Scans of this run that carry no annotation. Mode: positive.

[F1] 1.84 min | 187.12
[154.930 10000]  [129.041 8394]  [169.089 4741]  [143.162 2394]  [110.069 869]  [96.889 804]  [156.865 712]  [141.180 557]  [82.912 495]  [111.069 494]  [151.030 463]

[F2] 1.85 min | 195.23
[163.072 10000]  [177.161 8311]  [135.047 6826]  [167.163 6265]  [155.072 1692]  [153.092 1459]  [97.096 1340]  [150.963 1299]  [123.122 692]  [107.036 469]  [132.877 468]  [161.211 440]

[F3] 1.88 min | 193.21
[135.035 10000]  [161.087 5918]  [175.107 4187]  [133.152 2362]  [149.130 1653]  [146.948 986]  [121.924 691]  [178.218 690]  [62.979 668]  [150.156 651]  [165.030 563]  [181.070 544]  [169.169 493]

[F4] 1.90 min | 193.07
[135.054 10000]  [175.048 5210]  [151.187 3533]  [161.187 2793]  [133.097 2483]  [165.021 2122]  [147.156 1851]  [93.087 460]

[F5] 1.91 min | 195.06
[163.129 10000]  [177.214 8540]  [135.027 8052]  [177.908 2500]  [149.149 2025]  [161.088 1935]  [106.967 1178]  [153.100 1057]  [173.200 1055]  [165.064 967]  [130.942 956]  [152.090 888]  [123.001 658]  [167.141 657]  [176.052 657]  [150.967 566]

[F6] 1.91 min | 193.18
[135.099 10000]  [175.101 7505]  [161.024 6626]  [149.137 3103]  [165.191 2407]  [163.149 1346]  [147.171 1215]  [108.106 1028]  [132.964 952]  [125.167 737]  [119.861 694]  [130.915 671]  [158.841 604]  [121.018 512]

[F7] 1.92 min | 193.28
[135.022 10000]  [161.053 6260]  [151.132 2510]  [149.149 2448]  [176.003 2007]  [131.001 1384]  [165.067 1133]  [120.087 615]  [186.096 536]  [121.120 470]

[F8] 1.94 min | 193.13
[135.058 10000]  [175.189 5605]  [133.139 3689]  [184.038 2434]  [161.122 1534]  [162.804 1254]  [131.155 1176]  [151.009 837]  [137.141 620]

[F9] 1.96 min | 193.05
[135.109 10000]  [175.145 4834]  [165.051 4243]  [151.068 3337]  [133.144 2590]  [149.160 2303]  [161.210 2117]  [130.972 1526]  [150.125 1456]  [105.052 1455]  [179.083 617]  [122.966 515]

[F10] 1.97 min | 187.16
[155.035 10000]  [129.009 3223]  [169.044 2313]  [172.844 1810]  [96.976 1168]  [151.085 1050]  [101.001 809]  [145.076 619]  [106.909 527]

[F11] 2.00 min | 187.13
[128.978 10000]  [155.154 7773]  [159.186 5166]  [169.149 4724]  [130.997 1655]  [172.161 1266]  [145.105 1027]  [119.000 823]  [113.136 767]  [140.095 674]  [172.977 625]  [127.061 527]

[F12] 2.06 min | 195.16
[135.139 10000]  [163.146 8179]  [177.134 6367]  [153.099 6021]  [151.168 3809]  [167.196 2971]  [106.983 2583]  [125.144 2163]  [149.089 1979]  [121.055 1365]  [117.142 1349]  [137.025 1133]  [123.091 1062]  [138.977 1017]  [89.070 869]  [87.120 580]  [148.091 408]

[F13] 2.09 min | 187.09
[155.081 10000]  [129.064 4539]  [169.211 3694]  [159.111 2864]  [145.135 2688]  [96.978 1412]  [159.994 810]  [146.158 760]  [81.115 482]

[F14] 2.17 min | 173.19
[141.122 10000]  [155.002 2213]  [145.061 2070]  [156.086 1935]  [128.881 1798]  [158.192 1575]  [130.152 1110]  [142.084 417]  [113.138 416]

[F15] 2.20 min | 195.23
[177.161 10000]  [134.973 8999]  [163.043 8188]  [149.044 4658]  [167.143 2878]  [123.116 2834]  [90.880 1968]  [149.973 1810]  [151.152 1772]  [107.071 1688]  [164.003 1537]  [136.061 1299]  [130.884 1288]  [114.058 1141]  [121.036 1022]  [178.140 904]  [153.033 786]  [161.193 667]  [116.992 510]  [136.957 430]

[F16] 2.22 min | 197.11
[165.108 10000]  [139.067 6396]  [179.139 4805]  [151.115 4775]  [62.898 2052]  [180.045 1814]  [76.929 1515]  [133.078 1351]  [136.989 1338]  [111.087 1259]  [125.129 1100]  [119.003 917]  [128.851 862]  [86.009 751]  [91.101 712]  [93.000 521]  [161.050 474]  [143.042 433]

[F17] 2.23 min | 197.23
[139.046 10000]  [165.040 7969]  [179.130 7451]  [123.129 1987]  [137.178 1907]  [169.195 1780]  [119.127 1598]  [153.088 1414]  [141.167 922]  [124.007 880]  [139.979 576]  [155.110 431]

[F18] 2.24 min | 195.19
[177.091 10000]  [135.126 8394]  [163.115 5386]  [167.186 3376]  [139.141 2249]  [153.085 1887]  [137.111 1302]  [178.101 1114]  [152.180 868]  [123.048 654]  [95.129 463]

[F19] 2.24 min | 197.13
[139.113 10000]  [179.066 8945]  [165.135 5913]  [157.053 2764]  [123.084 2734]  [161.131 1505]  [153.176 1418]  [137.060 1364]  [169.169 1302]  [87.084 544]  [143.097 524]  [69.891 442]

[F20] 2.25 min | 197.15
[165.077 10000]  [179.131 9419]  [139.055 7749]  [137.136 4690]  [123.066 2163]  [129.024 1671]  [182.969 1381]  [156.961 1203]  [125.008 1120]  [151.900 887]  [155.017 759]  [152.805 731]  [170.000 710]  [140.066 703]  [81.090 562]  [151.113 486]  [109.041 431]

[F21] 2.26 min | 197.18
[139.077 10000]  [164.987 8638]  [179.136 6865]  [137.068 4492]  [155.170 1766]  [135.027 995]  [157.072 909]  [152.948 884]  [123.002 845]  [108.933 476]  [169.066 475]  [81.032 438]

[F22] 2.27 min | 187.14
[129.023 10000]  [155.106 5786]  [168.824 1119]  [123.035 1071]  [130.046 935]  [158.984 894]  [151.072 650]  [69.089 547]  [155.969 491]  [143.134 466]

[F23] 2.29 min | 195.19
[163.198 10000]  [135.137 9717]  [121.111 1560]  [130.989 1455]  [180.202 1322]  [107.041 1069]  [117.051 854]  [138.163 684]  [111.015 676]  [167.030 568]  [119.079 496]

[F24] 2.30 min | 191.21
[173.153 10000]  [163.071 7656]  [117.030 5210]  [159.051 3855]  [132.951 1974]  [175.098 1199]  [110.948 959]  [128.986 503]

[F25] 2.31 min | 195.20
[135.099 10000]  [177.166 5684]  [163.010 5215]  [167.215 3420]  [136.073 1431]  [107.017 1332]  [139.049 1101]  [133.094 1049]  [137.125 931]  [151.078 510]  [78.999 457]  [180.156 454]

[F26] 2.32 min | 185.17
[153.076 10000]  [167.148 9980]  [144.960 1335]  [111.074 928]  [135.044 891]  [125.007 750]  [116.888 610]  [156.111 487]

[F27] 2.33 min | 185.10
[153.128 10000]  [167.135 6577]  [156.862 906]  [143.131 620]

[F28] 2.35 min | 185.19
[153.182 10000]  [167.181 3923]  [125.142 1245]  [170.185 942]  [111.130 401]

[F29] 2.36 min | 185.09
[153.058 10000]  [167.027 6963]  [157.054 2053]  [111.081 831]  [155.100 754]  [127.028 616]  [168.092 436]

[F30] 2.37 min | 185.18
[153.059 10000]  [167.146 8232]  [155.057 1053]  [127.159 1035]  [157.155 717]  [145.032 594]  [149.083 583]  [134.974 519]  [173.032 490]  [126.098 473]

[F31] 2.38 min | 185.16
[153.106 10000]  [167.128 4338]

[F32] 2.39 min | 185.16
[153.154 10000]  [167.151 6709]  [124.968 1499]  [126.969 1267]  [74.988 439]  [145.016 430]  [85.958 411]  [140.883 409]

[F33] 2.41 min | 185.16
[153.126 10000]  [167.167 3279]  [176.033 1065]  [125.124 1046]  [129.087 934]  [142.926 559]  [105.051 522]  [157.167 470]

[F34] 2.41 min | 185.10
[153.053 10000]  [167.116 6431]  [157.100 2286]  [125.107 1248]  [81.044 637]

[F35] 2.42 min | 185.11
[167.064 10000]  [153.077 6484]  [156.179 1140]  [77.107 991]  [157.150 877]  [144.932 594]  [143.051 450]

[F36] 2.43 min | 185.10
[153.134 10000]  [167.098 3877]  [157.067 2117]  [129.132 648]  [125.130 527]  [111.069 525]  [143.129 430]

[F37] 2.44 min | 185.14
[153.107 10000]  [167.138 5815]  [125.050 1429]  [157.010 658]  [149.123 431]  [126.918 407]  [136.997 406]

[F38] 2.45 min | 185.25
[153.083 10000]  [167.077 8564]  [178.034 2122]  [170.202 1256]  [157.064 991]  [124.979 962]  [145.074 850]  [149.191 687]  [151.075 557]  [85.065 500]  [62.989 458]

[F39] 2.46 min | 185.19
[166.984 10000]  [153.063 8091]  [96.926 2281]  [128.941 938]  [168.203 897]  [95.036 733]  [157.151 623]  [144.948 519]  [84.976 471]

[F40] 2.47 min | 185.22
[153.106 10000]  [167.043 6807]  [127.172 731]

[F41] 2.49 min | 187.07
[155.134 10000]  [129.133 6060]  [159.190 3320]  [169.100 1711]  [167.147 1121]  [85.049 715]  [108.991 696]  [57.000 528]  [118.955 526]  [145.107 402]

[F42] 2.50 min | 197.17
[165.159 10000]  [139.183 8740]  [179.094 5747]  [123.116 2321]  [156.941 1661]  [150.982 1316]  [169.092 1042]  [154.970 906]  [142.934 806]  [125.105 681]  [80.973 432]  [137.039 430]

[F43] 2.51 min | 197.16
[165.149 10000]  [179.083 7124]  [139.083 6494]  [123.083 3850]  [164.175 2338]  [135.066 1899]  [156.816 1783]  [155.194 1075]  [152.978 977]  [140.102 726]  [167.039 692]  [113.044 690]  [110.973 566]  [122.046 469]

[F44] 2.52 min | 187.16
[155.181 10000]  [128.957 9565]  [169.091 2334]  [170.147 1678]  [134.167 1589]  [139.163 1448]  [159.131 1243]  [127.010 974]  [117.053 895]  [151.079 826]  [142.989 732]  [167.172 542]  [126.115 424]

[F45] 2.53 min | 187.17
[128.986 10000]  [155.151 9141]  [168.965 4041]  [159.103 3838]  [170.130 2013]  [127.013 1752]  [74.997 903]  [85.864 887]  [143.159 846]  [145.125 415]

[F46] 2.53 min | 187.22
[155.115 10000]  [129.059 6304]  [169.003 2279]  [159.066 1908]  [114.149 1550]  [108.952 444]  [144.167 418]

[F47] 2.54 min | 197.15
[139.099 10000]  [165.145 7441]  [179.206 4099]  [136.976 2180]  [155.026 2034]  [166.965 2034]  [140.855 1843]  [124.990 1582]  [169.182 1370]  [122.968 1108]  [156.800 844]  [153.824 709]  [180.147 616]  [80.981 526]  [153.000 501]

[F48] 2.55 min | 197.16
[139.086 10000]  [165.107 6265]  [179.151 6235]  [128.980 2141]  [137.116 2107]  [157.064 1674]  [140.990 1624]  [125.080 1555]  [153.017 1056]  [63.096 981]  [123.063 795]  [137.992 658]  [155.010 489]  [114.906 459]

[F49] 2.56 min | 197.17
[139.044 10000]  [164.933 7603]  [179.092 3696]  [155.197 1021]  [129.000 992]  [137.069 945]  [181.906 861]  [166.999 798]  [135.079 771]  [63.077 733]  [157.065 639]  [110.908 625]  [180.050 618]  [83.045 591]  [169.210 591]  [124.882 576]  [114.983 569]

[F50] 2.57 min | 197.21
[139.183 10000]  [179.140 8203]  [165.141 8120]  [123.120 2722]  [122.128 2059]  [137.153 1593]  [143.031 1433]  [124.985 1426]  [180.183 1333]  [181.212 1157]  [138.142 1076]  [152.920 958]  [80.968 771]  [152.095 605]

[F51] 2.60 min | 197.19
[165.007 10000]  [138.930 9619]  [179.085 7568]  [157.139 3445]  [124.981 1757]  [62.976 1637]  [137.058 1437]  [135.104 1335]  [153.153 1249]  [180.232 1071]  [152.002 1051]  [151.007 827]  [113.046 723]  [182.132 582]  [118.983 550]  [98.973 466]

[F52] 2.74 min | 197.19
[139.086 10000]  [179.210 9551]  [165.065 8877]  [63.049 2405]  [153.049 1824]  [168.982 1753]  [136.956 1172]  [128.903 1060]  [125.079 743]  [94.887 703]  [120.161 672]  [81.047 446]

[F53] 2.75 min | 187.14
[155.082 10000]  [158.967 4897]  [129.107 4771]  [171.106 2852]  [169.074 2834]  [145.173 2098]  [113.011 989]  [79.062 967]  [127.162 881]  [144.003 878]  [111.141 699]  [170.077 658]  [117.036 655]  [167.102 433]

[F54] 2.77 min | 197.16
[139.130 10000]  [165.073 8486]  [179.071 7285]  [125.117 4373]  [122.948 2883]  [153.064 1637]  [169.073 1324]  [81.059 1276]  [161.155 629]  [134.852 618]  [77.078 546]  [128.900 476]  [126.844 432]

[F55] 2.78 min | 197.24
[165.084 10000]  [139.009 7876]  [179.117 6880]  [124.918 1643]  [138.130 1404]  [129.042 1346]  [109.148 1345]  [153.092 1251]  [136.961 1136]  [70.031 892]  [169.079 781]  [63.059 713]  [156.960 682]  [81.089 646]  [170.032 463]  [110.922 443]  [161.161 418]

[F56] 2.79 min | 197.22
[139.083 10000]  [179.116 7490]  [165.112 7207]  [135.151 3804]  [123.126 2671]  [125.076 2488]  [119.157 1776]  [182.133 1490]  [137.110 1464]  [168.883 1436]  [112.841 1227]  [129.076 1215]  [153.013 946]  [74.896 901]  [97.013 819]  [157.001 737]  [159.082 716]  [85.072 685]  [105.040 540]  [163.925 468]  [106.934 405]

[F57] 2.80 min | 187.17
[128.968 10000]  [154.986 3105]  [159.128 1530]  [169.098 817]  [70.030 470]  [109.070 426]

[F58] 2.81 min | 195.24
[135.077 10000]  [177.042 5996]  [121.083 3872]  [163.126 2590]  [178.206 1455]  [123.137 1451]  [89.082 1027]  [104.991 1019]  [101.063 825]  [125.096 741]  [80.994 606]  [162.098 448]

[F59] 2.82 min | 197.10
[139.040 10000]  [165.151 9531]  [179.082 8340]  [137.170 3657]  [125.134 3286]  [109.025 2228]  [135.004 1891]  [129.013 1685]  [156.801 1465]  [180.103 1368]  [119.158 1217]  [182.011 1111]  [161.133 849]  [155.084 820]  [112.007 627]  [153.152 531]

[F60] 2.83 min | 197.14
[139.091 10000]  [179.151 8032]  [165.086 7881]  [157.000 2979]  [137.091 1846]  [168.901 1547]  [63.026 1509]  [83.091 1299]  [153.186 826]  [68.973 794]  [180.053 767]  [155.184 583]  [119.132 553]  [124.859 530]  [122.854 501]  [85.030 421]

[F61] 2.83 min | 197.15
[139.134 10000]  [164.977 7490]  [179.154 5254]  [153.063 2361]  [156.929 2078]  [137.123 1948]  [169.175 1887]  [147.138 1473]  [137.974 414]

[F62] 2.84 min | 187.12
[129.085 10000]  [169.060 5552]  [107.096 563]  [124.878 438]

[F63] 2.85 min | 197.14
[138.994 10000]  [165.090 9717]  [179.221 9209]  [157.120 4424]  [125.162 2258]  [161.141 892]  [156.182 786]  [97.125 749]  [155.150 724]  [168.967 631]  [88.047 596]  [97.983 570]  [151.151 509]  [183.026 508]  [135.104 478]  [152.815 478]  [137.934 417]  [128.939 417]

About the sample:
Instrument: LTQ XL
Method: LTQ XL
Run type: blank
Study: SIO Pierwater Marine DOM extract by PPL Resin
